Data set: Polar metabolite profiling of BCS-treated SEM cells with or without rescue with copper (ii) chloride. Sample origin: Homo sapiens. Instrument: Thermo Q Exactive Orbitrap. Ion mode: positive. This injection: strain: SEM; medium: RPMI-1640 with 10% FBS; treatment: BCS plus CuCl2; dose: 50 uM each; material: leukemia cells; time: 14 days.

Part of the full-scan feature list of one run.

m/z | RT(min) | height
282.206 | 3.46 | 1.2e5
285.107 | 3.46 | 1.1e5
194.092 | 3.46 | 1.0e5
256.053 | 3.46 | 1.0e5
241.082 | 3.46 | 9.4e4
398.176 | 3.46 | 8.9e4
354.335 | 3.46 | 8.6e4
116.143 | 3.46 | 8.2e4
347.143 | 3.48 | 6.4e5
721.502 | 3.48 | 4.4e5
186.076 | 3.48 | 4.3e5
153.066 | 3.48 | 3.9e5
207.074 | 3.48 | 3.9e5
518.256 | 3.48 | 3.4e5
480.948 | 3.48 | 2.8e5
176.037 | 3.48 | 2.6e5
469.906 | 3.48 | 2.0e5
506.256 | 3.48 | 1.7e5
223.071 | 3.48 | 1.5e5
315.070 | 3.48 | 1.5e5
445.381 | 3.48 | 1.5e5
121.040 | 3.48 | 1.3e5
158.081 | 3.48 | 1.2e5
266.113 | 3.48 | 1.2e5
159.185 | 3.48 | 1.2e5
386.162 | 3.48 | 1.2e5
205.064 | 3.48 | 1.1e5
316.175 | 3.48 | 1.0e5
356.167 | 3.48 | 1.0e5
913.844 | 3.48 | 9.6e4
601.144 | 3.48 | 9.3e4
189.087 | 3.48 | 8.1e4
171.048 | 3.48 | 7.7e4
239.175 | 3.50 | 2.9e5
186.089 | 3.50 | 2.7e5
474.008 | 3.50 | 2.0e5
139.050 | 3.50 | 2.0e5
121.076 | 3.50 | 1.8e5
907.886 | 3.50 | 1.8e5
120.068 | 3.50 | 1.7e5
172.054 | 3.50 | 1.7e5
97.652 | 3.50 | 1.5e5
102.068 | 3.50 | 1.5e5
157.043 | 3.50 | 1.3e5
155.027 | 3.50 | 1.2e5
216.196 | 3.50 | 1.1e5
124.076 | 3.50 | 1.1e5
211.140 | 3.50 | 9.9e4
181.122 | 3.50 | 8.0e4
111.055 | 3.53 | 7.2e5
529.014 | 3.53 | 5.6e5
896.843 | 3.53 | 2.7e5
219.097 | 3.53 | 2.1e5
877.910 | 3.53 | 1.8e5
190.107 | 3.53 | 1.7e5
600.059 | 3.53 | 1.7e5
134.060 | 3.53 | 1.6e5
255.170 | 3.53 | 1.3e5
97.101 | 3.53 | 1.3e5
276.195 | 3.53 | 1.3e5
175.123 | 3.53 | 1.2e5
126.055 | 3.55 | 5.5e5
259.092 | 3.55 | 2.1e5
175.053 | 3.55 | 1.8e5
301.089 | 3.55 | 1.3e5
269.065 | 3.55 | 1.2e5
120.056 | 3.55 | 1.1e5
503.246 | 3.55 | 7.6e4
905.889 | 3.58 | 4.7e5
146.117 | 3.58 | 3.1e5
484.899 | 3.58 | 2.3e5
383.216 | 3.58 | 2.0e5
169.061 | 3.58 | 1.8e5
120.068 | 3.58 | 1.5e5
100.063 | 3.58 | 1.5e5
250.988 | 3.58 | 1.4e5
422.976 | 3.58 | 1.1e5
193.061 | 3.58 | 1.0e5
484.253 | 3.58 | 1.0e5
152.070 | 3.60 | 7.9e5
129.102 | 3.60 | 2.4e5
127.050 | 3.60 | 2.4e5
116.071 | 3.60 | 2.1e5
199.060 | 3.60 | 1.3e5
229.118 | 3.60 | 1.3e5
201.123 | 3.60 | 1.2e5
279.058 | 3.60 | 1.2e5
144.102 | 3.60 | 1.0e5
172.169 | 3.60 | 9.1e4
218.102 | 3.60 | 8.9e4
112.039 | 3.60 | 8.3e4
217.070 | 3.63 | 8.4e5
168.065 | 3.63 | 7.6e5
523.955 | 3.63 | 4.4e5
150.055 | 3.63 | 3.8e5
502.243 | 3.63 | 2.3e5
385.048 | 3.63 | 2.2e5
235.007 | 3.63 | 1.9e5
267.084 | 3.63 | 1.7e5
266.066 | 3.63 | 1.7e5
97.102 | 3.63 | 1.5e5
184.108 | 3.63 | 1.4e5
125.107 | 3.63 | 1.4e5
449.336 | 3.63 | 1.4e5
271.319 | 3.63 | 1.4e5
522.251 | 3.63 | 1.1e5
121.028 | 3.63 | 9.7e4
119.085 | 3.63 | 8.3e4
427.165 | 3.63 | 8.2e4
537.192 | 3.63 | 7.9e4
95.060 | 3.65 | 5.3e5
283.078 | 3.65 | 2.4e5
165.066 | 3.65 | 2.3e5
109.076 | 3.65 | 1.3e5
375.091 | 3.65 | 1.2e5
419.112 | 3.65 | 1.1e5
249.185 | 3.65 | 1.1e5
184.060 | 3.65 | 1.0e5
434.332 | 3.65 | 1.0e5
228.086 | 3.65 | 9.0e4
254.121 | 3.65 | 7.7e4
195.076 | 3.68 | 5.8e5
169.049 | 3.68 | 4.4e5
251.082 | 3.68 | 1.9e5
442.911 | 3.68 | 1.5e5
369.001 | 3.68 | 1.5e5
162.022 | 3.68 | 1.5e5
459.992 | 3.68 | 1.3e5
177.066 | 3.68 | 1.3e5
326.105 | 3.68 | 1.2e5
203.103 | 3.68 | 1.1e5
163.148 | 3.68 | 9.9e4
354.074 | 3.68 | 9.6e4
125.096 | 3.68 | 8.9e4
270.315 | 3.70 | 5.6e5
381.019 | 3.70 | 5.0e5
428.949 | 3.70 | 3.0e5
226.074 | 3.70 | 2.1e5
219.057 | 3.70 | 2.1e5
488.007 | 3.70 | 1.7e5
196.097 | 3.70 | 1.2e5
411.943 | 3.72 | 4.6e5
412.935 | 3.72 | 3.6e5
229.082 | 3.72 | 3.3e5
190.050 | 3.72 | 2.5e5
172.116 | 3.72 | 2.0e5
448.231 | 3.72 | 1.8e5
194.085 | 3.72 | 1.5e5
167.034 | 3.72 | 1.5e5
286.097 | 3.72 | 1.2e5
209.013 | 3.72 | 9.4e4
252.105 | 3.72 | 8.4e4
230.139 | 3.72 | 7.8e4
216.086 | 3.75 | 4.2e5
450.972 | 3.75 | 1.7e5
174.076 | 3.75 | 1.6e5
481.940 | 3.75 | 1.6e5
270.115 | 3.75 | 1.1e5
447.050 | 3.75 | 9.3e4
118.123 | 3.75 | 8.4e4
228.123 | 3.75 | 8.4e4
245.194 | 3.75 | 8.4e4
139.039 | 3.75 | 7.4e4
81.045 | 3.77 | 3.1e5
345.080 | 3.77 | 1.5e5
311.179 | 3.77 | 1.1e5
403.303 | 3.77 | 1.1e5
735.567 | 3.77 | 8.0e4
380.166 | 3.80 | 4.5e5
449.980 | 3.80 | 2.9e5
445.926 | 3.80 | 2.1e5
170.092 | 3.80 | 1.7e5
377.143 | 3.80 | 1.3e5
126.091 | 3.80 | 8.7e4
279.093 | 3.80 | 7.7e4
253.082 | 3.80 | 7.1e4
830.901 | 3.82 | 1.4e5
282.115 | 3.82 | 1.3e5
154.044 | 3.82 | 1.1e5
243.097 | 3.82 | 1.0e5
90.547 | 3.82 | 8.1e4
136.076 | 3.82 | 8.1e4
234.091 | 3.82 | 7.9e4
445.917 | 3.85 | 1.3e5
354.335 | 3.85 | 8.2e4
73.065 | 3.85 | 8.1e4
173.092 | 3.85 | 8.0e4
245.113 | 3.87 | 1.1e5
484.254 | 3.87 | 9.0e4
242.284 | 3.87 | 9.0e4
174.112 | 3.87 | 6.3e4
487.004 | 3.89 | 7.4e5
231.097 | 3.89 | 6.6e5
445.935 | 3.89 | 4.7e5
217.028 | 3.89 | 1.2e5
228.086 | 3.89 | 8.0e4
272.076 | 3.92 | 2.3e5
215.055 | 3.92 | 1.7e5
151.086 | 3.92 | 1.0e5
91.054 | 3.92 | 8.8e4
135.055 | 3.92 | 8.2e4
204.123 | 3.92 | 6.5e4
111.493 | 3.94 | 2.8e5
237.039 | 3.94 | 2.7e5
446.027 | 3.94 | 2.2e5
447.940 | 3.94 | 1.8e5
441.437 | 3.94 | 1.6e5
113.023 | 3.94 | 1.4e5
450.585 | 3.94 | 1.4e5
170.117 | 3.94 | 1.1e5
294.206 | 3.94 | 8.7e4
217.082 | 3.94 | 8.6e4
143.107 | 3.94 | 8.3e4
354.227 | 3.94 | 7.7e4
199.108 | 3.94 | 7.5e4
93.549 | 3.94 | 7.4e4
226.159 | 3.94 | 7.4e4
285.107 | 3.94 | 6.9e4
421.334 | 3.97 | 2.5e5
234.133 | 3.97 | 9.8e4
313.102 | 3.97 | 8.4e4
212.055 | 3.97 | 7.5e4
446.002 | 3.99 | 7.0e5
230.066 | 3.99 | 1.6e5
143.034 | 3.99 | 1.6e5
176.092 | 4.02 | 2.4e5
219.174 | 4.02 | 1.2e5
415.173 | 4.02 | 7.1e4
353.205 | 4.02 | 6.7e4
287.221 | 4.04 | 6.8e4
382.999 | 4.04 | 6.6e4
185.117 | 4.04 | 6.4e4
449.967 | 4.06 | 8.5e5
446.018 | 4.06 | 4.7e5
381.169 | 4.06 | 1.3e5
475.012 | 4.06 | 7.7e4
774.592 | 4.06 | 7.5e4
522.253 | 4.06 | 7.2e4
150.112 | 4.09 | 2.8e5
215.066 | 4.09 | 2.1e5
247.038 | 4.09 | 1.4e5
158.190 | 4.11 | 2.1e5
363.106 | 4.11 | 1.8e5
90.108 | 4.11 | 1.6e5
257.113 | 4.11 | 1.2e5
202.064 | 4.11 | 9.5e4
285.053 | 4.11 | 9.2e4
316.175 | 4.11 | 8.1e4
258.073 | 4.11 | 7.7e4
71.085 | 4.11 | 6.4e4
112.039 | 4.14 | 8.3e5
335.105 | 4.14 | 1.7e5
403.117 | 4.14 | 1.4e5
169.061 | 4.14 | 1.0e5
90.547 | 4.14 | 9.6e4
298.127 | 4.14 | 6.2e4
259.081 | 4.16 | 1.3e5
151.112 | 4.16 | 1.1e5
211.096 | 4.16 | 9.2e4
260.076 | 4.16 | 9.0e4
256.263 | 4.16 | 7.4e4
230.139 | 4.16 | 7.1e4
149.020 | 4.16 | 6.5e4
257.070 | 4.19 | 1.3e5
484.255 | 4.19 | 1.1e5
253.179 | 4.19 | 8.8e4
314.146 | 4.19 | 7.9e4
143.027 | 4.21 | 2.8e5
197.128 | 4.21 | 8.1e4
161.038 | 4.23 | 2.1e5
844.940 | 4.23 | 1.3e5
409.948 | 4.23 | 1.0e5
328.010 | 4.23 | 9.3e4
158.081 | 4.23 | 9.1e4
107.385 | 4.23 | 7.5e4
233.174 | 4.26 | 9.4e4
194.052 | 4.26 | 8.5e4
124.039 | 4.26 | 8.1e4
132.102 | 4.26 | 8.0e4
164.082 | 4.28 | 2.6e5
90.108 | 4.28 | 2.5e5
362.155 | 4.28 | 1.5e5
441.439 | 4.28 | 1.2e5
442.036 | 4.28 | 1.0e5
90.217 | 4.28 | 9.1e4
137.096 | 4.28 | 8.5e4
90.546 | 4.28 | 8.5e4
73.065 | 4.28 | 8.3e4
335.005 | 4.31 | 2.5e5
156.085 | 4.31 | 1.1e5
259.044 | 4.31 | 8.1e4
295.210 | 4.31 | 7.4e4
135.080 | 4.31 | 7.0e4
285.071 | 4.33 | 2.1e5
124.063 | 4.33 | 1.6e5
353.042 | 4.33 | 1.6e5
237.169 | 4.33 | 1.3e5
245.076 | 4.33 | 1.3e5
144.078 | 4.33 | 1.0e5
279.093 | 4.33 | 9.3e4
337.002 | 4.33 | 8.3e4
414.027 | 4.36 | 5.4e5
267.061 | 4.36 | 1.4e5
290.123 | 4.36 | 1.1e5
365.206 | 4.36 | 1.0e5
818.926 | 4.36 | 9.3e4
843.939 | 4.38 | 3.5e5
187.071 | 4.38 | 1.9e5
90.055 | 4.38 | 1.0e5
413.022 | 4.38 | 1.0e5
848.894 | 4.38 | 9.3e4
294.206 | 4.38 | 8.0e4
522.252 | 4.38 | 7.4e4
130.123 | 4.38 | 7.4e4
330.007 | 4.38 | 6.9e4
243.050 | 4.40 | 6.4e5
136.062 | 4.40 | 4.2e5
127.032 | 4.40 | 2.8e5
414.050 | 4.40 | 2.3e5
116.143 | 4.40 | 1.1e5
184.060 | 4.40 | 9.6e4
175.148 | 4.40 | 7.0e4
418.124 | 4.43 | 1.6e5
409.942 | 4.43 | 1.5e5
246.114 | 4.43 | 1.0e5
316.175 | 4.43 | 9.7e4
84.044 | 4.43 | 7.5e4
95.060 | 4.43 | 7.0e4
353.116 | 4.45 | 2.4e5
139.050 | 4.45 | 2.0e5
217.082 | 4.45 | 1.4e5
493.979 | 4.45 | 1.3e5
276.195 | 4.45 | 1.1e5
354.335 | 4.45 | 8.3e4
491.982 | 4.48 | 7.2e5
202.107 | 4.48 | 2.9e5
184.097 | 4.48 | 1.6e5
178.050 | 4.48 | 1.0e5
144.078 | 4.48 | 9.4e4
362.973 | 4.48 | 8.0e4
177.054 | 4.50 | 1.1e5
356.278 | 4.50 | 7.7e4
327.077 | 4.50 | 6.8e4
218.138 | 4.53 | 2.2e5
182.081 | 4.53 | 1.3e5
244.081 | 4.53 | 6.6e4
147.076 | 4.55 | 3.8e5
200.164 | 4.55 | 1.0e5
168.123 | 4.55 | 9.7e4
271.094 | 4.55 | 8.3e4
175.144 | 4.55 | 7.6e4
313.175 | 4.55 | 7.3e4
111.055 | 4.57 | 5.7e5
89.995 | 4.57 | 3.2e5
210.133 | 4.57 | 3.1e5
158.190 | 4.57 | 2.9e5
869.937 | 4.57 | 2.2e5
447.346 | 4.57 | 1.6e5
396.959 | 4.57 | 1.4e5
172.097 | 4.57 | 1.1e5
200.092 | 4.57 | 1.0e5
205.064 | 4.57 | 8.7e4
125.096 | 4.57 | 8.7e4
172.169 | 4.57 | 8.1e4
216.196 | 4.57 | 7.9e4
127.112 | 4.57 | 7.4e4
195.088 | 4.57 | 6.4e4
113.060 | 4.57 | 6.4e4
142.123 | 4.60 | 1.0e5
115.095 | 4.60 | 8.3e4
258.169 | 4.60 | 6.5e4
155.034 | 4.62 | 4.1e5
301.102 | 4.62 | 1.6e5
664.454 | 4.62 | 9.7e4
159.113 | 4.62 | 6.8e4
173.044 | 4.65 | 5.7e5
173.092 | 4.65 | 3.1e5
115.069 | 4.65 | 1.7e5
189.087 | 4.65 | 1.3e5
146.117 | 4.65 | 1.1e5
174.057 | 4.65 | 1.0e5
295.210 | 4.65 | 1.0e5
403.303 | 4.65 | 9.4e4
252.997 | 4.65 | 9.3e4
154.044 | 4.65 | 8.4e4
136.105 | 4.65 | 8.1e4
122.006 | 4.65 | 7.4e4
180.065 | 4.67 | 3.4e5
576.003 | 4.67 | 3.0e5
414.058 | 4.67 | 2.0e5
245.095 | 4.67 | 1.8e5
200.055 | 4.67 | 1.2e5
260.076 | 4.67 | 1.0e5
226.159 | 4.67 | 8.1e4
109.101 | 4.67 | 7.7e4
792.944 | 4.67 | 6.9e4
162.055 | 4.70 | 2.3e5
192.087 | 4.70 | 1.9e5
90.547 | 4.70 | 1.1e5
242.066 | 4.70 | 8.4e4
